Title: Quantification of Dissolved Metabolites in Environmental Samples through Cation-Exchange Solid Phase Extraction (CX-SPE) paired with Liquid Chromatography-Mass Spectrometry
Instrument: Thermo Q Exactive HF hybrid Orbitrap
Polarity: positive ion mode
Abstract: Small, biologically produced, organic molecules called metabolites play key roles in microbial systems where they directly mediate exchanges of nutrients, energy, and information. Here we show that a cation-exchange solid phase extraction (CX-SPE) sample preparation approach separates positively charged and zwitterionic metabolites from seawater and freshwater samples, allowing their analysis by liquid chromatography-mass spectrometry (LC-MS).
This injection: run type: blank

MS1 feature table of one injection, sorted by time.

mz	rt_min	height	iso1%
163.098	0.06	7.4e4	-
83.049	0.06	7.1e4	-
75.027	0.06	6.6e4	-
99.044	0.07	1.0e5	-
225.061	0.07	1.0e5	-
97.102	0.07	1.0e5	-
371.101	0.07	8.9e4	-
98.024	0.07	8.7e4	-
116.053	0.07	7.7e4	-
111.117	0.07	7.7e4	-
159.138	0.07	7.1e4	-
71.086	0.07	7.1e4	-
108.045	0.07	7.1e4	-
103.076	0.07	7.0e4	-
76.040	0.07	6.7e4	-
226.054	0.07	6.5e4	-
298.082	0.07	6.4e4	-
135.117	0.07	6.3e4	-
135.080	0.07	6.3e4	-
111.044	0.07	6.1e4	-
118.069	0.07	6.1e4	-
148.039	0.07	6.0e4	-
115.112	0.07	5.8e4	-
143.143	0.07	5.8e4	-
104.050	0.07	5.7e4	-
111.081	0.07	5.7e4	-
93.070	0.07	5.6e4	-
105.034	0.07	5.5e4	-
121.032	0.07	5.5e4	-
184.043	0.07	5.5e4	-
445.120	0.07	5.0e4	-
114.074	0.07	4.7e4	-
184.006	0.07	4.6e4	-
299.079	0.07	4.5e4	-
125.060	0.07	4.1e4	-
235.169	0.07	3.9e4	-
129.055	0.07	3.9e4	-
169.122	0.07	3.8e4	-
125.006	0.07	3.8e4	-
170.096	0.07	3.8e4	-
285.279	0.07	3.7e4	-
137.060	0.07	3.7e4	-
157.122	0.07	3.5e4	-
70.029	0.07	3.2e4	-
153.127	0.07	3.2e4	-
142.000	0.07	2.8e4	-
157.159	0.07	2.8e4	-
131.107	0.07	2.7e4	-
155.107	0.07	1.7e4	-
96.056	0.09	9.6e4	-
159.026	0.09	9.3e4	-
230.085	0.09	9.3e4	-
109.101	0.09	8.9e4	-
115.050	0.09	8.6e4	-
143.107	0.09	7.5e4	-
399.346	0.09	6.3e4	-
113.096	0.09	5.4e4	-
67.055	0.09	5.1e4	-
214.321	0.09	4.6e4	-
75.995	0.09	4.5e4	-
225.043	0.09	4.3e4	-
151.112	0.09	3.6e4	-
108.056	0.09	2.7e4	-
149.060	0.09	2.6e4	-
171.138	0.09	2.6e4	-
69.045	0.11	9.4e4	-
112.063	0.11	8.5e4	-
167.093	0.11	7.4e4	-
138.066	0.11	6.9e4	-
153.077	0.11	5.9e4	-
114.055	0.11	4.1e4	-
164.118	0.11	3.4e4	-
100.087	0.13	1.0e5	-
71.061	0.13	9.1e4	-
100.051	0.13	8.7e4	-
98.060	0.13	8.1e4	-
116.071	0.13	8.1e4	-
128.071	0.13	5.1e4	-
103.051	0.13	4.0e4	-
124.039	0.13	2.6e4	-
122.060	0.14	4.9e4	-
394.190	0.14	4.8e4	-
123.055	0.14	3.8e4	-
127.050	0.14	3.7e4	-
398.217	0.16	2.0e4	-
130.050	0.16	1.6e4	-
180.113	0.17	2.1e4	-
373.995	0.17	1.9e4	-
134.071	0.19	3.1e4	-
233.112	0.19	2.6e4	-
256.264	0.19	2.6e4	-
106.065	0.19	1.9e4	-
285.181	0.21	1.1e5	-
60.081	0.21	4.4e4	-
323.056	0.21	4.2e4	-
101.079	0.21	3.6e4	-
88.051	0.22	4.6e4	-
316.175	0.22	3.9e4	-
352.260	0.22	2.6e4	-
298.176	0.22	2.5e4	-
297.192	0.22	2.0e4	-
399.347	0.22	1.8e4	-
364.212	0.22	1.7e4	-
136.971	0.24	7.4e4	-
90.011	0.24	4.2e4	-
394.234	0.24	3.6e4	-
295.025	0.24	3.2e4	-
164.136	0.24	2.0e4	-
137.071	0.24	1.9e4	-
89.108	0.26	1.0e5	-
138.969	0.26	8.1e4	-
353.078	0.26	4.2e4	-
383.134	0.26	4.1e4	-
126.077	0.26	3.7e4	-
371.229	0.26	2.3e4	-
234.185	0.26	2.2e4	-
92.008	0.26	2.1e4	-
282.030	0.27	6.9e4	-
398.125	0.27	6.0e4	-
134.097	0.27	4.7e4	-
329.280	0.27	3.1e4	-
371.092	0.27	3.1e4	-
140.143	0.27	2.7e4	-
512.504	0.27	2.7e4	-
220.169	0.27	2.0e4	-
207.124	0.27	1.9e4	-
136.994	0.27	1.8e4	-
218.211	0.27	1.7e4	-
286.184	0.27	1.5e4	-
148.112	0.29	4.1e4	-
252.138	0.29	3.5e4	-
181.097	0.29	2.6e4	-
130.065	0.29	2.5e4	-
410.183	0.29	2.4e4	-
154.086	0.29	2.4e4	-
108.081	0.30	4.5e4	-
314.179	0.30	2.1e4	-
421.234	0.30	1.5e4	-
91.051	0.32	8.2e4	-
119.090	0.32	1.9e4	-
302.138	0.34	2.8e4	-
371.327	0.34	2.0e4	-
158.096	0.38	4.2e4	-
135.102	0.38	3.1e4	-
179.064	0.38	2.8e4	-
151.032	0.38	2.0e4	-
96.058	0.38	1.9e4	-
88.022	0.38	1.6e4	-
163.087	0.40	1.7e4	-
251.985	0.40	1.4e4	-
126.077	0.42	2.9e4	-
116.082	0.42	1.5e4	-
256.059	0.43	6.0e4	-
370.962	0.43	4.9e4	-
445.383	0.43	4.3e4	-
145.076	0.43	2.3e4	-
398.994	0.43	2.0e4	-
406.057	0.43	1.9e4	-
150.128	0.43	1.9e4	-
133.063	0.45	4.6e4	-
613.245	0.45	2.0e4	-
149.060	0.45	1.7e4	-
111.081	0.45	1.6e4	-
125.096	0.45	1.5e4	-
153.066	0.45	1.3e4	-
65.027	0.47	5.8e4	-
78.956	0.47	2.3e4	-
345.181	0.47	1.7e4	-
181.109	0.47	1.6e4	-
120.066	0.48	1.6e4	-
67.030	0.50	2.1e4	-
167.154	0.50	2.0e4	-
178.986	0.50	1.5e4	-
149.117	0.51	2.1e4	-
177.113	0.51	2.1e4	-
191.129	0.51	2.1e4	-
227.389	0.51	1.7e4	-
213.094	0.53	1.0e5	-
126.077	0.53	3.9e4	-
506.039	0.53	2.2e4	-
121.076	0.53	1.7e4	-
112.095	0.53	1.6e4	-
357.967	0.53	1.6e4	-
210.113	0.54	2.8e4	-
279.159	0.54	2.3e4	-
150.112	0.56	1.8e4	-
227.139	0.57	2.5e4	-
318.300	0.57	2.2e4	-
61.061	0.57	1.9e4	-
82.945	0.57	1.8e4	-
164.118	0.57	1.7e4	-
115.076	0.57	1.5e4	-
217.089	0.57	1.5e4	-
192.138	0.59	2.8e4	-
163.086	0.59	1.9e4	-
227.183	0.59	1.9e4	-
399.347	0.59	1.8e4	-
155.118	0.59	1.8e4	-
218.211	0.59	1.7e4	-
140.071	0.59	1.6e4	-
152.107	0.59	1.5e4	-
277.154	0.59	1.5e4	-
149.060	0.59	1.5e4	-
211.296	0.61	2.2e4	-
212.899	0.61	2.0e4	-
217.107	0.61	2.0e4	-
370.186	0.61	1.9e4	-
314.018	0.61	1.8e4	-
150.128	0.61	1.7e4	-
474.144	0.61	1.6e4	-
246.133	0.61	1.5e4	-
138.055	0.61	1.5e4	-
294.134	0.61	1.3e4	-
406.056	0.62	2.0e4	-
216.124	0.62	1.8e4	-
135.044	0.62	1.5e4	-
144.927	0.64	3.6e4	-
175.098	0.64	2.4e4	-
167.118	0.65	2.0e4	-
432.388	0.65	1.5e4	-
398.993	0.65	1.4e4	-
239.149	0.67	2.3e4	-
313.143	0.67	2.2e4	-
227.379	0.67	1.8e4	-
215.103	0.67	1.8e4	-
179.035	0.67	1.8e4	-
156.102	0.68	2.2e4	-
335.978	0.68	1.9e4	-
255.207	0.68	1.8e4	-
242.284	0.68	1.7e4	-
258.243	0.68	1.5e4	-
108.069	0.70	1.7e4	-
126.077	0.72	3.1e4	-
198.112	0.72	2.3e4	-
399.972	0.72	2.3e4	-
251.985	0.72	2.1e4	-
240.232	0.72	1.7e4	-
105.034	0.72	1.5e4	-
94.053	0.73	1.8e4	-
249.123	0.75	2.3e4	-
370.186	0.75	1.5e4	-
101.035	0.75	1.4e4	-
406.222	0.75	1.3e4	-
82.053	0.76	1.7e4	-
163.087	0.76	1.6e4	-
184.170	0.76	1.4e4	-
398.994	0.78	2.1e4	-
67.030	0.78	2.1e4	-
177.113	0.78	1.9e4	-
149.060	0.78	1.7e4	-
152.107	0.78	1.6e4	-
216.067	0.78	1.3e4	-
162.009	0.81	7.3e4	-
209.129	0.81	2.1e4	-
156.138	0.81	1.6e4	-
167.154	0.81	1.6e4	-
111.067	0.83	1.1e5	-
164.007	0.83	3.7e4	-
126.077	0.83	2.9e4	-
315.301	0.83	2.7e4	-
316.175	0.83	2.1e4	-
145.985	0.83	1.7e4	-
299.160	0.83	1.5e4	-
112.062	0.84	5.6e4	-
246.243	0.84	3.9e4	-
120.056	0.84	2.8e4	-
372.961	0.84	2.5e4	-
137.082	0.84	2.2e4	-
150.128	0.84	2.0e4	-
164.118	0.84	1.9e4	-
219.047	0.84	1.7e4	-
158.081	0.84	1.6e4	-
234.185	0.84	1.6e4	-
119.086	0.84	1.6e4	-
240.232	0.84	1.4e4	-
144.081	0.86	3.8e4	-
106.065	0.86	2.9e4	-
416.021	0.86	2.2e4	-
310.036	0.86	1.9e4	-
170.096	0.86	1.8e4	-
421.049	0.86	1.7e4	-
229.118	0.88	2.9e4	-
108.045	0.89	2.2e4	-
104.037	0.91	7.9e4	-
126.077	0.91	3.3e4	-
105.070	0.91	1.8e4	-
149.060	0.92	1.7e4	-
354.336	0.92	1.7e4	-
70.041	0.92	1.6e4	-
156.077	0.94	3.5e4	-
505.120	0.94	2.6e4	-
217.107	0.94	2.3e4	-
406.056	0.94	2.1e4	-
410.374	0.94	1.9e4	-
159.030	0.94	1.9e4	-
82.049	0.94	1.6e4	-
135.067	0.94	1.6e4	-
308.197	0.94	1.6e4	-
164.107	0.95	2.5e4	-
304.176	0.95	1.6e4	-
245.095	0.97	2.2e4	-
217.089	0.97	2.0e4	-
89.035	0.97	1.8e4	-
214.126	0.99	3.6e4	-
226.108	0.99	2.7e4	-
121.076	0.99	2.1e4	-
369.101	0.99	2.1e4	-
421.233	0.99	2.0e4	-
399.347	0.99	1.7e4	-
178.986	1.00	1.7e4	-
88.059	1.00	1.7e4	-
192.175	1.00	1.6e4	-
151.032	1.02	2.1e4	-
88.022	1.02	1.9e4	-
281.150	1.02	1.8e4	-
355.934	1.04	4.2e4	-
275.277	1.04	4.0e4	-
412.390	1.04	3.5e4	-
132.056	1.04	2.2e4	-
245.150	1.04	2.0e4	-
212.164	1.04	2.0e4	-
370.233	1.04	1.9e4	-
354.336	1.04	1.7e4	-
392.191	1.04	1.7e4	-
335.978	1.04	1.6e4	-
155.082	1.04	1.4e4	-
461.139	1.05	2.3e4	-
211.296	1.05	2.1e4	-
410.183	1.05	2.1e4	-
314.018	1.05	1.8e4	-
384.978	1.05	1.5e4	-
353.936	1.07	7.5e4	-
166.975	1.07	6.8e4	-
195.113	1.07	2.4e4	-
212.898	1.07	2.3e4	-
540.535	1.07	2.3e4	-
294.134	1.07	1.8e4	-
162.103	1.08	3.3e4	-
256.264	1.08	2.8e4	-
474.144	1.08	2.7e4	-
255.207	1.08	2.4e4	-
314.179	1.08	2.3e4	-
227.357	1.08	2.1e4	-
230.118	1.08	2.0e4	-
461.272	1.08	1.8e4	-
422.202	1.08	1.8e4	-
245.078	1.08	1.7e4	-
493.327	1.10	1.8e4	-
458.024	1.11	3.4e4	-
257.165	1.11	3.2e4	-
289.248	1.11	2.0e4	-
141.113	1.11	2.0e4	-
421.049	1.11	1.8e4	-
94.053	1.11	1.8e4	-
124.112	1.11	1.4e4	-
126.086	1.13	3.3e4	-
227.139	1.13	2.8e4	-
613.245	1.13	2.4e4	-
261.160	1.13	2.1e4	-
167.154	1.13	1.9e4	-
215.088	1.13	1.9e4	-
398.994	1.13	1.9e4	-
251.985	1.13	1.7e4	-
156.138	1.13	1.6e4	-
397.974	1.14	4.6e4	-
179.118	1.14	2.4e4	-
152.071	1.14	2.1e4	-
370.186	1.14	1.9e4	-
304.176	1.14	1.8e4	-
96.058	1.14	1.8e4	-
180.113	1.14	1.8e4	-
258.279	1.14	1.8e4	-
251.223	1.14	1.4e4	-
115.050	1.14	1.4e4	-
413.988	1.16	7.1e4	-
447.160	1.16	3.8e4	-
590.064	1.16	3.5e4	-
93.034	1.16	2.9e4	-
445.667	1.16	2.3e4	-
410.374	1.16	2.2e4	-
319.055	1.16	2.1e4	-
240.142	1.16	2.0e4	-
131.118	1.16	1.9e4	-
329.170	1.16	1.8e4	-
210.185	1.16	1.8e4	-
198.112	1.16	1.7e4	-
111.081	1.16	1.7e4	-
524.216	1.16	1.6e4	-
193.159	1.16	1.6e4	-
292.035	1.18	9.3e4	-
420.120	1.18	8.5e4	-
467.147	1.18	2.9e4	-
145.076	1.18	2.4e4	-
177.113	1.18	1.9e4	-
149.014	1.18	1.8e4	-
158.118	1.18	1.7e4	-
289.176	1.18	1.6e4	-
456.027	1.19	6.3e4	-
431.014	1.19	6.2e4	-
401.349	1.19	1.5e4	-
